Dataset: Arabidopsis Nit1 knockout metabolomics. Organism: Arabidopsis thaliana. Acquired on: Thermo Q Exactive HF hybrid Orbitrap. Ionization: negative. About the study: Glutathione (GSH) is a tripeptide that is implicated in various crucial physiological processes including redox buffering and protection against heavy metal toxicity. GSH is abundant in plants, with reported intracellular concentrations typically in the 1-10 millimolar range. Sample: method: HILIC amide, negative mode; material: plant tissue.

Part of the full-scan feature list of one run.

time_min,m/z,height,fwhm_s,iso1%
6.75,203.082,1.3e6,2,11
6.75,327.130,2.7e5,3,11
6.75,233.078,1.1e6,3,12
6.75,287.044,6.2e5,2,13
6.75,143.045,5.8e5,3,6
6.76,248.033,2.1e6,3,11
6.78,129.962,1.8e6,3,-
6.78,739.211,5.7e5,2,37
6.78,378.204,5.2e5,3,23
6.79,128.987,5.6e5,3,-
6.79,499.220,3.3e5,2,20
6.81,343.107,4.0e5,3,-
6.82,128.930,6.9e5,2,-
6.84,128.953,1.0e6,4,-
6.84,339.109,6.0e5,3,17
6.84,128.951,5.3e5,3,-
6.84,377.065,3.4e5,3,10
6.84,403.125,3.3e5,3,24
6.87,128.966,6.6e5,8,-
6.87,884.614,2.8e5,7,-
6.89,130.086,1.1e6,2,8
6.89,632.729,2.4e6,7,-
6.89,478.089,1.3e6,2,18
6.89,716.691,1.1e6,8,-
6.89,562.050,7.2e5,2,22
6.89,802.651,5.3e5,5,-
6.89,384.840,5.2e5,8,-
6.89,636.726,3.4e5,5,-
6.89,214.048,3.4e5,3,-
6.90,128.986,1.7e6,6,-
6.90,128.963,1.4e6,9,-
6.90,128.930,9.4e5,1,-
6.91,128.953,1.4e6,8,-
6.91,128.983,1.2e6,2,-
6.91,718.689,7.1e5,5,6
6.91,300.878,4.5e5,8,-
6.91,74.220,3.4e5,7,-
6.92,634.727,1.3e6,6,-
6.92,800.653,6.2e5,7,-
6.92,552.764,4.7e5,6,-
6.92,468.801,4.5e5,5,-
6.95,129.962,2.1e6,2,-
6.96,385.115,4.6e5,2,-
6.97,352.104,1.1e6,2,20
6.97,220.047,8.4e5,2,9
6.99,129.962,2.7e5,5,-
7.00,61.987,1.9e6,6,-
7.00,145.949,3.2e5,2,-
7.03,181.071,7.0e5,3,7
7.03,325.108,2.9e5,3,12
7.03,219.014,2.1e6,10,8
7.03,129.018,7.1e5,4,-
7.03,327.130,5.7e5,2,12
7.03,277.120,5.0e5,2,14
7.03,89.023,4.9e5,3,-
7.03,101.023,4.5e5,3,-
7.03,389.113,4.1e5,2,14
7.03,111.008,2.8e5,3,-
7.06,145.949,5.6e5,3,-
7.06,341.125,3.9e5,3,18
7.07,130.086,2.5e6,3,7
7.07,266.088,1.9e6,7,-
7.07,220.082,1.1e6,6,8
7.07,129.018,8.0e5,2,-
7.07,214.048,6.6e5,3,9
7.07,351.178,6.5e5,2,15
7.07,101.023,5.6e5,6,6
7.07,304.104,4.3e5,3,12
7.08,130.957,3.8e5,7,-
7.09,89.023,6.3e5,4,-
7.11,91.002,1.8e6,21,-
7.11,71.013,2.8e5,2,-
7.13,61.987,2.8e6,8,-
7.13,330.120,1.5e6,4,15
7.13,352.104,1.1e6,3,20
7.13,100.932,2.8e5,3,-
7.13,189.040,3.0e6,3,7
7.13,133.050,2.2e6,7,-
7.13,196.028,1.9e6,5,6
7.13,145.949,5.9e5,6,-
7.13,145.013,4.1e5,9,7
7.14,61.987,2.1e6,3,-
7.16,89.023,8.6e5,4,-
7.16,75.007,7.1e5,3,-
7.16,101.023,5.1e5,3,-
7.17,341.109,3.5e5,5,13
7.17,129.018,1.1e6,7,-
7.17,340.127,4.4e5,3,13
7.17,154.998,3.0e5,9,-
7.18,269.088,1.2e6,3,9
7.18,321.065,3.5e5,3,12
7.19,89.023,2.0e6,2,-
7.20,61.987,4.3e6,3,-
7.20,210.044,7.9e5,3,6
7.20,111.008,5.3e5,10,-
7.20,329.088,3.6e5,3,17
7.21,469.208,3.3e5,2,32
7.22,464.073,1.5e6,2,15
7.22,100.932,4.1e5,4,-
7.23,296.099,3.0e5,13,11
7.24,327.130,9.2e5,5,12
7.25,255.072,2.7e6,8,9
7.25,75.007,1.5e6,10,3
7.25,154.998,5.1e5,5,-
7.25,145.949,5.1e5,9,-
7.25,100.932,4.1e5,2,-
7.26,131.034,4.8e5,3,-
7.26,87.008,4.6e5,5,-
7.26,215.103,4.3e5,3,9
7.26,129.975,4.2e5,2,-
7.27,112.985,1.8e6,8,-
7.27,101.023,1.6e6,5,-
7.27,85.028,5.5e5,3,-
7.28,259.050,2.6e6,2,8
7.28,223.065,8.4e5,13,-
7.28,155.009,8.0e5,3,6
7.28,162.939,5.4e5,13,-
7.28,78.985,4.6e5,2,-
7.28,111.019,3.9e5,3,-
7.29,209.009,9.0e5,3,10
7.29,87.008,5.3e5,2,-
7.29,239.020,1.0e6,2,11
7.29,322.061,3.9e5,3,19
7.29,344.120,2.9e5,3,16
7.29,116.034,2.9e5,4,-
7.29,227.020,2.8e5,3,-
7.30,340.125,1.3e6,3,14
7.30,131.034,7.7e5,3,-
7.32,100.932,5.7e5,4,-
7.33,87.008,1.6e6,5,-
7.33,85.028,6.7e5,5,-
7.33,201.088,4.2e5,3,-
7.33,219.077,3.9e5,2,-
7.33,487.087,3.1e5,3,-
7.34,403.125,1.7e6,3,22
7.34,208.986,4.6e5,13,-
7.34,176.002,3.6e5,6,-
7.35,565.178,4.0e6,3,28
7.35,385.114,4.0e6,3,20
7.35,469.076,4.9e5,3,16
7.35,559.131,3.2e5,3,35
7.35,453.102,3.1e5,3,-
7.36,112.987,3.5e5,2,-
7.37,344.099,3.2e5,4,10
7.37,158.045,2.7e6,21,-
7.37,244.119,1.1e6,7,11
7.37,194.049,9.5e5,9,7
7.37,338.110,7.5e5,15,-
7.37,299.099,7.0e5,9,13
7.37,339.112,6.2e5,3,11
7.37,374.113,3.6e5,7,-
7.37,174.040,2.7e5,10,-
7.38,471.151,1.0e6,3,24
7.38,129.975,4.9e5,8,-
7.39,315.073,1.5e6,3,14
7.39,142.050,8.5e5,3,9
7.39,100.932,6.8e5,10,-
7.40,233.030,8.7e5,2,-
7.40,322.115,7.3e5,3,13
7.40,154.998,2.0e6,12,7
7.40,91.002,1.8e6,10,-
7.40,323.081,5.7e5,3,-
7.40,367.106,4.2e5,7,13
7.40,174.076,3.8e5,13,-
7.40,134.053,3.5e5,20,-
7.40,147.065,3.5e5,21,-
7.40,218.049,2.8e5,2,-
7.40,208.061,2.7e5,3,-
7.41,112.986,2.6e6,2,3
7.41,128.959,2.2e6,8,-
7.41,85.028,1.2e6,4,-
7.41,223.025,5.7e5,4,14
7.42,203.056,1.6e6,3,9
7.42,370.064,8.0e5,6,15
7.42,111.008,7.3e5,16,-
7.42,145.013,5.3e5,16,-
7.42,213.088,2.9e5,3,-
7.43,143.034,4.1e6,11,7
7.43,173.008,4.1e6,27,7
7.43,101.023,3.4e6,5,6
7.43,149.045,2.3e6,13,-
7.43,131.034,1.9e6,9,5
7.43,129.018,1.9e6,5,-
7.43,87.008,1.4e6,4,-
7.43,216.036,1.3e6,10,5
7.43,163.024,1.0e6,14,-
7.43,353.073,6.7e5,8,-
7.43,125.023,4.5e5,9,6
7.43,237.025,4.2e5,10,-
7.43,383.066,3.7e5,8,-
7.43,337.151,3.3e5,5,-
7.43,356.122,3.3e5,2,-
7.43,73.028,2.9e5,7,-
7.43,60.513,2.9e5,9,-
7.43,63.991,2.8e5,9,-
7.43,95.013,5.2e5,9,-
7.44,129.975,5.2e5,4,-
7.45,340.125,1.2e6,3,12
7.46,193.053,3.4e6,7,8
7.46,373.118,2.1e6,7,12
